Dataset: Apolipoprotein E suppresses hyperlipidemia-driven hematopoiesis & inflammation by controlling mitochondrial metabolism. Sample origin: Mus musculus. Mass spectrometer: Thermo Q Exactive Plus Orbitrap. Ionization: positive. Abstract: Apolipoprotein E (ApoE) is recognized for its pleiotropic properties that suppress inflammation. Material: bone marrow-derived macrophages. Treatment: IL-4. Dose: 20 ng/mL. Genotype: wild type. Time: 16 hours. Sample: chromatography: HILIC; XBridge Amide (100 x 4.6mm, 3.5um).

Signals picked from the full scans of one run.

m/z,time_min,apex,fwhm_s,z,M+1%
247.004,8.30,1.1e5,18,-,-
224.112,8.30,1.0e5,8,-,-
204.111,8.32,1.1e6,12,-,-
222.005,8.32,1.0e6,31,-,-
123.055,8.32,7.9e5,71,-,-
118.687,8.32,2.5e5,10,-,-
97.076,8.32,1.4e5,43,-,-
254.069,8.32,1.1e5,10,-,-
126.077,8.32,8.5e4,46,-,-
321.202,8.35,4.2e5,8,-,-
182.090,8.35,4.1e5,18,-,-
200.997,8.35,3.3e5,17,-,-
202.770,8.35,3.3e5,13,-,-
204.088,8.35,3.2e5,8,-,-
205.490,8.35,3.1e5,10,-,-
187.126,8.35,2.1e5,49,-,-
204.100,8.35,1.9e5,10,-,-
240.065,8.35,1.9e5,40,-,-
181.988,8.35,1.2e5,15,-,-
182.053,8.35,1.0e5,12,-,-
88.112,8.35,9.7e4,8,-,-
123.044,8.38,1.2e6,16,1,8
148.097,8.38,7.8e5,13,-,-
60.045,8.38,7.7e5,61,-,-
223.107,8.38,6.5e5,13,-,-
204.231,8.38,6.2e5,7,-,-
147.044,8.38,5.3e5,16,-,-
279.038,8.38,3.1e5,12,-,-
204.141,8.38,2.8e5,12,-,-
183.078,8.38,2.7e5,16,-,-
263.061,8.38,2.2e5,18,-,-
265.097,8.38,2.0e5,10,-,-
186.123,8.38,1.8e5,13,-,-
265.126,8.38,1.8e5,10,-,-
268.104,8.38,1.7e5,56,-,-
305.098,8.38,1.7e5,13,-,-
199.180,8.38,1.5e5,54,-,-
339.059,8.38,1.3e5,10,-,-
121.065,8.38,1.2e5,16,-,-
184.062,8.38,1.2e5,35,-,-
279.093,8.38,1.1e5,48,-,-
299.207,8.38,1.1e5,7,-,-
201.027,8.38,9.6e4,12,-,-
265.130,8.38,9.2e4,8,-,-
157.097,8.38,8.9e4,12,-,-
159.113,8.41,1.8e6,13,1,11
205.121,8.41,1.2e6,10,-,-
224.185,8.41,6.6e5,60,-,-
138.055,8.41,5.3e5,10,-,-
85.028,8.41,5.1e5,12,-,-
182.075,8.41,4.4e5,15,-,-
241.103,8.41,3.5e5,13,-,-
227.108,8.41,3.1e5,15,-,-
320.065,8.41,2.8e5,13,-,-
60.056,8.41,2.7e5,8,-,-
257.081,8.41,2.3e5,10,-,-
266.109,8.41,2.2e5,10,-,-
263.085,8.41,2.0e5,10,-,-
126.055,8.41,1.9e5,49,-,-
115.087,8.41,1.9e5,45,-,-
199.108,8.41,1.9e5,51,-,-
234.027,8.41,1.3e5,8,-,-
180.087,8.41,1.2e5,21,-,-
219.026,8.41,1.2e5,8,-,-
299.977,8.41,1.2e5,13,-,-
224.094,8.41,1.2e5,15,-,-
110.071,8.41,9.5e4,12,-,-
111.055,8.41,8.8e4,20,-,-
134.081,8.41,7.4e4,13,-,-
162.050,8.43,1.3e6,12,-,-
204.136,8.43,8.9e5,12,-,-
226.044,8.43,4.0e5,15,-,-
204.138,8.43,3.8e5,13,-,-
204.155,8.43,3.7e5,10,-,-
279.063,8.43,2.7e5,10,-,-
67.042,8.43,2.6e5,50,-,-
280.049,8.43,2.1e5,15,-,-
145.049,8.43,1.5e5,10,-,-
337.106,8.43,1.4e5,8,-,-
333.133,8.43,1.3e5,7,-,-
275.053,8.43,1.2e5,10,-,-
182.175,8.43,1.2e5,10,-,-
182.109,8.43,1.0e5,8,-,-
203.817,8.43,8.4e4,7,-,-
229.154,8.46,1.0e6,8,-,-
158.165,8.46,8.8e5,8,-,-
204.234,8.46,5.1e5,12,-,-
199.999,8.46,3.9e5,38,-,-
129.138,8.46,2.7e5,10,-,-
190.025,8.46,2.7e5,7,-,-
282.119,8.46,2.6e5,8,-,-
295.036,8.46,2.0e5,12,-,-
106.086,8.46,1.8e5,10,-,-
238.032,8.46,1.8e5,12,-,-
481.211,8.46,1.7e5,10,-,-
248.149,8.49,2.9e5,13,-,-
211.273,8.49,2.2e5,8,-,-
242.019,8.52,8.4e5,15,-,-
205.999,8.52,6.7e5,12,-,-
202.969,8.52,6.3e5,8,-,-
